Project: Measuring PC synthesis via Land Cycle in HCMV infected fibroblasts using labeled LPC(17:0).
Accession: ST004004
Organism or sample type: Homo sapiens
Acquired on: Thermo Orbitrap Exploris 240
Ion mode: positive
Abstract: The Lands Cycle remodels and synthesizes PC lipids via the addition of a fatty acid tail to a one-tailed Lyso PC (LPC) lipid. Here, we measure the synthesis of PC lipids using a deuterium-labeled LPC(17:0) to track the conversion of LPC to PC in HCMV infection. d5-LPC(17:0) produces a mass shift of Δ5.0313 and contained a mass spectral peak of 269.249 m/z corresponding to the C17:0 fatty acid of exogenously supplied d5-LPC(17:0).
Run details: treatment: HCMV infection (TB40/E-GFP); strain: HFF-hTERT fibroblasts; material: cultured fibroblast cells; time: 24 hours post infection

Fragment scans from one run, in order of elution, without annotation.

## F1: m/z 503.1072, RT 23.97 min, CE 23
(299.0617 100%)  (202.0776 99%)  (415.0372 80%)  (167.0555 33%)  (149.0447 24%)  (281.0511 23%)  (399.2646 21%)  (259.9973 20%)  (405.1550 20%)  (173.0940 19%)

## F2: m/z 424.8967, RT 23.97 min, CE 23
(202.0774 100%)  (409.7951 21%)  (65.9910 20%)  (131.8745 19%)  (53.0030 16%)

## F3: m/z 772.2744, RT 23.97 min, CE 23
(202.0779 100%)  (591.3022 23%)  (344.1840 21%)  (484.3722 20%)  (295.1048 19%)  (131.9360 19%)  (315.7697 17%)  (257.0093 17%)

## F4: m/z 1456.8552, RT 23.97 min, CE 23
(202.0777 100%)  (988.7523 31%)  (724.6663 28%)  (612.2023 26%)  (822.7004 26%)  (577.6071 25%)

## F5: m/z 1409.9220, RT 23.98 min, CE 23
(202.0777 100%)  (245.2085 19%)  (203.0824 18%)  (229.8122 18%)  (185.2079 17%)

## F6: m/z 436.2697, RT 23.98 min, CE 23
(202.0777 100%)  (235.7616 19%)  (252.9778 17%)  (303.7443 17%)  (269.8486 17%)  (186.9879 16%)

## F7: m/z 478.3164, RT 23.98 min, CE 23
(202.0775 100%)  (148.9699 26%)  (111.0246 25%)  (397.1671 23%)

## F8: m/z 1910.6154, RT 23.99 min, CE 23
(202.0781 100%)  (1533.5610 27%)  (409.7395 27%)  (1812.3092 26%)  (1055.3914 24%)  (481.5308 24%)  (1703.9283 22%)  (709.5854 22%)

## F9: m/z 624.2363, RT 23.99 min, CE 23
(202.0780 100%)  (239.0950 35%)  (523.4901 30%)  (203.0814 23%)  (501.5729 23%)  (434.1036 23%)  (362.6674 22%)

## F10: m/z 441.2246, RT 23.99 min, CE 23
(441.2246 100%)  (202.0778 18%)  (203.0818 6%)  (183.7755 5%)  (332.2284 5%)  (138.8321 4%)  (332.8842 4%)  (142.0809 4%)

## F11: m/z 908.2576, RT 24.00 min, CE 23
(202.0782 100%)  (107.9670 33%)  (349.1007 28%)  (283.9375 25%)  (668.3289 24%)  (346.0927 23%)  (308.2697 22%)  (261.0983 21%)

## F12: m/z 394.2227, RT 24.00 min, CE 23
(202.0775 100%)  (340.2232 20%)  (268.8216 19%)

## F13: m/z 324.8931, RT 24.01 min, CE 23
(202.0776 100%)  (64.9774 17%)  (190.8121 16%)  (83.8838 16%)  (95.9387 16%)  (55.0394 14%)

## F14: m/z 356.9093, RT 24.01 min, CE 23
(202.0775 100%)  (300.7248 15%)  (288.3590 15%)  (213.7899 14%)

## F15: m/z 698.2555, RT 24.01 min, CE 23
(295.1036 100%)  (202.0770 99%)  (369.1218 70%)  (239.0948 61%)  (221.0846 48%)  (538.5514 23%)  (401.1454 23%)  (437.3439 23%)  (167.0552 21%)  (226.8423 21%)

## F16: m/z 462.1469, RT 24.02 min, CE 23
(202.0774 100%)  (50.0554 17%)  (108.0654 17%)  (59.9888 16%)  (449.7527 16%)

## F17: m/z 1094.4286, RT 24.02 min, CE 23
(202.0779 100%)  (960.8952 31%)  (817.0490 30%)  (373.2892 29%)  (282.0665 26%)  (291.2704 26%)  (455.2528 26%)

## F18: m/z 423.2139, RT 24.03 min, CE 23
(423.2137 100%)  (202.0774 58%)  (165.9197 9%)  (367.0616 9%)  (203.0823 9%)  (355.0470 9%)  (349.8490 9%)  (346.9417 9%)  (397.3750 9%)  (196.2200 8%)

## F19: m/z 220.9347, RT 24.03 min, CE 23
(90.9766 100%)  (202.0778 57%)  (203.0813 16%)  (202.8395 14%)

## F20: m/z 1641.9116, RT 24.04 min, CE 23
(202.0781 100%)  (325.8260 25%)  (996.5464 24%)  (587.3919 24%)  (1400.4491 24%)  (800.6724 23%)  (190.5705 23%)  (610.8666 23%)  (366.8209 22%)  (432.0383 22%)

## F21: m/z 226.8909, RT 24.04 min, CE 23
(202.0776 100%)  (226.8905 32%)  (192.1413 16%)  (98.1291 16%)  (58.9849 15%)

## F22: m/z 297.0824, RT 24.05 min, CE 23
(202.0779 100%)  (89.0442 14%)  (74.0824 14%)  (90.9696 13%)

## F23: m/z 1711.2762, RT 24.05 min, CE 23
(202.0779 100%)  (742.7654 40%)  (1400.2206 40%)  (163.7680 37%)  (695.3016 37%)  (190.8061 36%)  (810.9269 35%)  (271.1969 35%)  (178.0414 33%)

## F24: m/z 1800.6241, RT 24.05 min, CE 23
(202.0776 100%)  (652.4092 25%)  (1534.5365 25%)  (678.5748 25%)  (506.9387 24%)  (1595.6127 24%)  (1221.7996 23%)  (174.8953 22%)  (151.9505 22%)  (428.8790 22%)

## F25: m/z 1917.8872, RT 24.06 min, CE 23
(202.0776 100%)  (214.3937 27%)  (162.5563 23%)  (189.1383 21%)  (496.7263 21%)  (502.5935 21%)  (512.5818 21%)  (169.5707 20%)  (317.5624 20%)  (159.0929 20%)

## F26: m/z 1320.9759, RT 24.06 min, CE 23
(202.0782 100%)  (985.7914 23%)  (397.2730 20%)  (903.0955 20%)  (172.2240 19%)  (155.1107 19%)  (200.9130 19%)  (908.4752 18%)

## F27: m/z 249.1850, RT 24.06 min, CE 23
(202.0779 100%)  (249.1856 46%)  (88.9782 35%)  (194.7824 21%)  (103.1395 20%)  (55.9319 19%)  (127.9908 18%)

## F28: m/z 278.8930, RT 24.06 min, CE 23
(202.0779 100%)  (80.9478 26%)  (215.2727 23%)  (164.9874 21%)

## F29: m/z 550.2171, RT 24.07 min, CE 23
(202.0773 100%)  (206.9961 22%)  (262.0260 21%)  (525.4861 21%)  (203.0812 21%)  (129.0271 20%)  (367.0664 19%)  (114.8692 19%)  (131.1282 19%)  (124.8678 19%)

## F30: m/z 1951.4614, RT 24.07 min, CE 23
(202.0779 100%)  (213.3196 29%)  (163.8207 28%)  (456.8191 28%)  (829.3389 28%)  (724.4451 28%)  (369.7522 27%)  (440.6671 27%)  (168.1298 24%)

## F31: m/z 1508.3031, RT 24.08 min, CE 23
(202.0781 100%)  (1143.0549 30%)  (709.9042 29%)  (1115.9624 29%)  (593.4182 29%)  (396.0938 29%)  (171.6687 28%)  (606.6191 27%)  (169.4511 26%)

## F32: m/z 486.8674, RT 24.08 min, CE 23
(202.0776 100%)  (298.9082 21%)  (382.7183 21%)  (124.9381 20%)

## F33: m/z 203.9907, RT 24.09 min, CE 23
(203.9905 100%)  (202.0777 87%)  (77.9973 17%)

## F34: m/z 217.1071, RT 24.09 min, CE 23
(217.1060 100%)  (202.0775 74%)  (155.0704 36%)  (50.9485 17%)  (148.9700 16%)  (72.9038 16%)  (76.9080 15%)

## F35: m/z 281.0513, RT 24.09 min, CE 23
(202.0781 100%)  (281.0505 37%)  (92.9614 16%)  (206.8880 14%)

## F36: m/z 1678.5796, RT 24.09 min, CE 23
(202.0770 100%)  (1044.0974 22%)  (317.5415 21%)  (266.5863 21%)  (322.9127 21%)  (278.3107 20%)  (664.8702 20%)  (336.3487 20%)  (173.5909 20%)  (165.2232 19%)

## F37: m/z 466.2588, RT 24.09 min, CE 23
(202.0782 100%)  (338.1054 20%)  (419.3693 19%)  (67.0032 17%)

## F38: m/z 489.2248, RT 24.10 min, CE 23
(489.2251 100%)  (202.0773 32%)  (133.0055 6%)  (182.0403 6%)  (232.2439 6%)  (75.0435 6%)  (102.0056 6%)  (276.2076 5%)  (69.0214 5%)

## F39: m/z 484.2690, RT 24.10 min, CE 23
(202.0777 100%)  (484.2755 54%)  (401.7594 20%)  (165.0980 18%)

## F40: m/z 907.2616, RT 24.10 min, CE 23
(202.0778 100%)  (355.0708 32%)  (485.2185 22%)  (163.5955 21%)  (141.6712 20%)  (189.7382 20%)  (133.4402 19%)

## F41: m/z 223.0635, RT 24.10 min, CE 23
(223.0634 100%)  (202.0778 64%)  (73.9454 14%)  (144.8381 11%)

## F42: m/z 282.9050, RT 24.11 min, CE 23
(202.0775 100%)  (244.8747 18%)  (76.0500 17%)  (214.9187 16%)  (120.1352 16%)

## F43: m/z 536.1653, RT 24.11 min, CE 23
(299.0614 100%)  (202.0774 81%)  (415.0367 48%)  (503.1071 29%)  (281.0515 21%)  (294.1451 18%)  (333.9359 17%)  (458.6603 17%)  (68.9560 16%)  (111.0827 16%)

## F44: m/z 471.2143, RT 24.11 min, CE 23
(202.0775 100%)  (471.2157 91%)  (51.9405 21%)  (126.9491 20%)  (291.7971 20%)  (100.9780 20%)  (89.0105 20%)  (119.0931 18%)

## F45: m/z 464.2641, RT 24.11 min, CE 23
(202.0774 100%)  (265.8075 25%)  (382.0844 22%)  (266.1790 21%)

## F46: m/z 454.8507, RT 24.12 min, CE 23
(202.0775 100%)  (67.0858 29%)  (170.3706 27%)  (447.2539 26%)  (57.5184 24%)

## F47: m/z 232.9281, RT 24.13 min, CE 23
(202.0777 100%)  (153.8051 17%)  (228.9305 16%)  (105.9537 15%)

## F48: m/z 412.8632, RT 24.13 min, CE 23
(202.0771 100%)  (282.9048 27%)  (244.9197 24%)  (104.8843 18%)

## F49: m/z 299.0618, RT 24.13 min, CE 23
(202.0778 100%)  (203.0844 32%)  (225.1278 23%)  (239.9220 18%)  (284.9033 18%)  (116.9533 18%)  (258.8564 17%)  (275.3031 17%)

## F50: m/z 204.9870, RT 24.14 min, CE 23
(204.9872 100%)  (202.0774 48%)  (203.0815 20%)  (48.9466 11%)

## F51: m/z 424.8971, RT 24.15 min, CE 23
(202.0777 100%)  (316.1392 26%)  (285.0836 25%)  (331.3335 22%)  (190.2188 21%)  (58.0461 21%)  (248.7675 20%)  (406.4554 20%)  (65.9255 18%)

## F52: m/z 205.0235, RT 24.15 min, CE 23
(205.0233 100%)  (202.0777 54%)  (118.9140 12%)  (98.0214 9%)  (49.9816 9%)

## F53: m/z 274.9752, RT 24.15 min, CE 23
(202.0778 100%)  (232.9286 28%)  (161.0727 22%)  (142.1772 20%)  (266.2704 20%)  (210.1197 18%)

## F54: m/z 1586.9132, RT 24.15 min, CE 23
(202.0774 100%)  (1349.4919 23%)  (379.0264 22%)  (536.2722 21%)  (638.5384 21%)  (488.2159 21%)  (237.0111 19%)  (151.7775 19%)  (369.8459 19%)

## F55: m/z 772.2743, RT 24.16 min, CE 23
(202.0786 100%)  (449.1407 29%)  (374.1323 25%)  (355.9785 23%)  (92.9328 23%)  (405.6783 22%)

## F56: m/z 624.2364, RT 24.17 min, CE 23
(202.0773 100%)  (221.0847 26%)  (295.1042 24%)  (206.9641 22%)  (367.4319 20%)  (479.2305 20%)  (179.8510 20%)  (279.3265 19%)  (164.8936 19%)  (217.2153 19%)

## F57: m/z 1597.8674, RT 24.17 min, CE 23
(202.0783 100%)  (461.3415 32%)  (1156.7379 30%)  (946.7624 30%)  (981.9069 29%)  (251.5241 29%)  (1165.4945 29%)  (610.4517 28%)  (522.7714 25%)  (228.1897 24%)

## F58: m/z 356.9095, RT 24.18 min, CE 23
(202.0775 100%)  (287.0078 24%)  (69.9094 22%)  (203.9362 18%)  (261.0231 18%)  (332.1642 17%)

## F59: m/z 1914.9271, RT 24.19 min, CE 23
(202.0782 100%)  (1280.2261 47%)  (845.5036 45%)  (180.1328 44%)  (384.7661 43%)  (1248.3010 43%)  (248.3339 42%)  (300.7589 41%)  (173.1365 41%)  (229.7606 41%)

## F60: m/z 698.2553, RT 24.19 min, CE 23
(202.0781 100%)  (239.0949 83%)  (295.1030 58%)  (369.1227 55%)  (221.0840 43%)  (613.7341 32%)  (655.3188 30%)  (222.8421 30%)  (691.0201 29%)  (145.9392 29%)

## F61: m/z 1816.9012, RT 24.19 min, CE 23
(202.0783 100%)  (710.4937 29%)  (1812.6531 25%)  (360.0207 25%)  (1099.8730 25%)  (759.1053 24%)  (273.2926 24%)  (337.1695 22%)  (333.6154 22%)  (300.9977 21%)

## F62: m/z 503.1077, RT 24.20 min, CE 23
(202.0774 100%)  (299.0614 98%)  (415.0365 69%)  (281.0511 35%)  (167.0552 31%)  (149.0448 28%)  (362.1348 27%)  (58.0521 20%)  (278.8968 19%)

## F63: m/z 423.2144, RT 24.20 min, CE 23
(423.2144 100%)  (202.0775 49%)  (237.2908 9%)  (356.8186 9%)  (54.9391 9%)  (260.2252 8%)  (384.9163 8%)  (399.2864 8%)  (263.1747 8%)  (72.8858 7%)

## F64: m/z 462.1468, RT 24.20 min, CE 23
(202.0780 100%)  (203.0823 37%)  (325.2679 35%)  (87.1054 31%)  (109.1119 30%)  (281.0766 29%)  (264.1133 28%)

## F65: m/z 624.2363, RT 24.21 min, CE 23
(202.0778 100%)  (139.0014 21%)  (513.5312 21%)  (216.0844 20%)  (188.0145 18%)

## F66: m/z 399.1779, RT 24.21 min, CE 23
(399.1779 100%)  (202.0778 12%)  (370.8820 2%)  (321.1808 2%)  (58.0610 2%)  (186.9281 2%)

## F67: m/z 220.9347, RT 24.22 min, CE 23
(90.9766 100%)  (202.0777 93%)  (102.9115 14%)  (208.2224 14%)  (70.0694 14%)  (160.0514 13%)  (218.0137 13%)

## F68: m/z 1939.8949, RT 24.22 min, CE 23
(202.0774 100%)  (913.6466 26%)  (718.3795 23%)  (369.8425 22%)  (223.3165 21%)  (202.0672 21%)  (155.2930 20%)

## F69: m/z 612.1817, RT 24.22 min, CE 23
(202.0776 100%)  (197.1770 27%)  (213.0986 25%)  (64.9056 23%)  (491.9808 22%)

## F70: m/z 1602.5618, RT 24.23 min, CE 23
(202.0783 100%)  (1188.5240 31%)  (1148.9916 31%)  (621.2600 29%)  (833.9816 28%)  (911.0964 27%)  (193.9435 27%)  (171.7559 24%)  (184.1788 24%)  (214.8048 24%)

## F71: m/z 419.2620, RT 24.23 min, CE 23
(202.0781 100%)  (350.8946 43%)  (308.1154 33%)  (342.9254 31%)  (145.0831 27%)  (251.1560 26%)  (224.8168 26%)  (173.9739 26%)  (407.2976 25%)  (278.1349 25%)

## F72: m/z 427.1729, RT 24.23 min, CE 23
(427.1736 100%)  (202.0776 80%)  (289.2751 14%)  (308.3278 13%)

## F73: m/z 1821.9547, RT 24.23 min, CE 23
(202.0782 100%)  (1639.9637 27%)  (297.4309 26%)  (1119.2212 26%)  (717.9332 25%)  (392.7711 25%)  (200.7759 25%)  (283.3144 24%)  (428.8488 24%)  (278.3969 24%)

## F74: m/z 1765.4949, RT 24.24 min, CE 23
(202.0771 100%)  (203.0979 24%)  (1613.3231 22%)  (793.4537 21%)  (1590.8467 19%)  (301.0044 19%)

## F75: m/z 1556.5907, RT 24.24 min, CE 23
(202.0771 100%)  (920.2171 23%)  (473.3504 23%)  (934.8991 21%)  (1420.9641 21%)  (633.1205 20%)  (193.8945 20%)  (166.1304 20%)  (154.2354 20%)  (160.0682 18%)

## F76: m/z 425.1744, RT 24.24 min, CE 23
(202.0776 100%)  (425.1754 51%)  (356.8482 29%)  (353.0746 24%)  (369.2124 22%)  (314.3336 21%)  (61.0225 21%)  (65.9991 19%)  (98.9454 19%)  (62.0022 17%)

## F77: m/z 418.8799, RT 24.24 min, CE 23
(202.0778 100%)  (350.8934 35%)  (179.8393 32%)  (51.0423 29%)  (79.9320 28%)  (141.9958 28%)  (306.9725 28%)  (292.2611 27%)  (75.8807 26%)  (146.9135 26%)

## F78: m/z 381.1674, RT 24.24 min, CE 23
(381.1673 100%)  (202.0779 30%)  (306.1771 7%)  (203.0815 6%)  (176.0505 6%)  (239.2990 6%)  (255.7860 6%)  (122.9571 6%)  (336.8911 6%)  (68.0691 6%)

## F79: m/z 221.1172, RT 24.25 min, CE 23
(221.1169 100%)  (90.9767 41%)  (202.0778 28%)  (76.9973 7%)  (144.9112 7%)  (110.0244 7%)  (57.9371 6%)  (70.8909 6%)

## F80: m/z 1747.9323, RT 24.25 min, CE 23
(202.0781 100%)  (773.6260 25%)  (673.4407 23%)  (351.3145 20%)  (514.9869 19%)  (355.5708 19%)  (171.0453 19%)

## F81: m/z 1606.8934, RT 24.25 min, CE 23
(202.0779 100%)  (1286.5372 30%)  (431.4943 26%)  (600.6006 25%)  (348.5554 25%)  (236.5537 24%)  (172.1219 22%)  (155.9244 22%)

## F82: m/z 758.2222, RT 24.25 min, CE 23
(299.0616 100%)  (429.0888 55%)  (503.1076 48%)  (359.0284 43%)  (355.0705 39%)  (415.0369 36%)  (281.0508 25%)  (239.0946 23%)  (202.0777 19%)  (225.0432 12%)

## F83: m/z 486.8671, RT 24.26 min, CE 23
(202.0777 100%)  (151.8464 24%)  (458.3823 23%)  (224.9199 23%)  (65.0871 23%)  (228.8257 23%)  (53.9155 22%)  (75.9119 21%)

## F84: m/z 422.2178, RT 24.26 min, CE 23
(202.0777 100%)  (63.9617 24%)  (305.2234 21%)  (79.9763 19%)

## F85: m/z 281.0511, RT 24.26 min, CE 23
(202.0777 100%)  (281.0508 31%)  (263.2268 23%)  (124.8531 21%)  (248.1697 20%)  (69.8932 19%)

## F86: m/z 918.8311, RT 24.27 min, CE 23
(202.0776 100%)  (148.1716 21%)  (381.3718 19%)  (414.8367 19%)  (373.0188 19%)  (873.5305 18%)

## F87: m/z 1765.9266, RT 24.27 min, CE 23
(202.0777 100%)  (406.6924 37%)  (743.3401 31%)  (1563.2107 31%)  (1069.0238 30%)  (333.2063 30%)  (262.6435 28%)  (193.5689 27%)  (746.9376 27%)  (229.7456 25%)

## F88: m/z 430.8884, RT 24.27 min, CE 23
(202.0776 100%)  (361.0270 79%)  (87.9614 30%)  (134.1399 24%)  (360.0292 24%)  (173.9268 22%)  (82.9772 22%)  (304.0930 19%)  (264.9293 18%)

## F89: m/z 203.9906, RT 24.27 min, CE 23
(203.9907 100%)  (202.0775 64%)  (88.9781 19%)  (194.0776 18%)  (115.1105 14%)  (147.9699 13%)

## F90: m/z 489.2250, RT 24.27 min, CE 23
(489.2258 100%)  (202.0779 34%)  (104.9983 7%)  (359.7652 7%)  (132.0338 7%)  (459.3983 7%)  (104.9934 6%)  (172.1665 6%)

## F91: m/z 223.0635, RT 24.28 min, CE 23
(223.0634 100%)  (202.0779 49%)  (207.0323 15%)

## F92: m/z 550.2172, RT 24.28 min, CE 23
(202.0775 100%)  (203.8552 21%)  (400.3887 20%)  (251.8567 20%)  (102.9440 19%)  (61.9969 18%)

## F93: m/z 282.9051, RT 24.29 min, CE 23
(202.0779 100%)  (158.4322 31%)  (119.8149 22%)  (80.8122 22%)  (83.8401 22%)  (225.8751 21%)  (50.2700 20%)  (110.7882 20%)

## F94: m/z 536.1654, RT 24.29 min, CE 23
(299.0617 100%)  (202.0780 93%)  (415.0361 54%)  (503.1019 43%)  (281.0506 40%)  (228.9417 24%)  (86.9915 24%)  (131.0327 22%)  (285.0474 21%)  (153.0759 21%)

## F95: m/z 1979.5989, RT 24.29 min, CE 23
(202.0779 100%)  (1320.7429 32%)  (331.8305 30%)  (1223.1670 30%)  (311.7244 30%)  (626.9321 29%)  (339.2153 27%)  (1031.2516 27%)  (694.8541 26%)  (841.5889 26%)

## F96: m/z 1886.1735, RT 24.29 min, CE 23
(202.0774 100%)  (204.5179 27%)  (945.3568 24%)  (429.2085 23%)  (656.8431 22%)  (732.5013 22%)  (608.5177 21%)  (1872.8787 21%)  (290.9039 19%)  (1076.0682 18%)

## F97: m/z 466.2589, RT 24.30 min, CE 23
(202.0777 100%)  (104.9279 21%)  (303.2832 21%)  (456.1888 20%)  (434.3325 20%)  (105.0152 20%)  (119.0751 19%)  (110.1150 18%)  (329.2537 17%)

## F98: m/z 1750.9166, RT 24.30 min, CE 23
(202.0778 100%)  (203.0813 31%)  (1479.7592 27%)  (467.6289 21%)  (813.4968 21%)  (189.2040 21%)  (665.7269 20%)  (397.4506 19%)

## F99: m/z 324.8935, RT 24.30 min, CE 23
(202.0782 100%)  (127.8325 20%)  (132.0383 19%)  (243.2256 19%)  (117.8442 18%)  (60.0007 18%)  (109.0948 18%)

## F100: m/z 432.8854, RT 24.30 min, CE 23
(202.0775 100%)  (172.9384 18%)  (96.9296 16%)  (108.9921 16%)  (200.7896 16%)
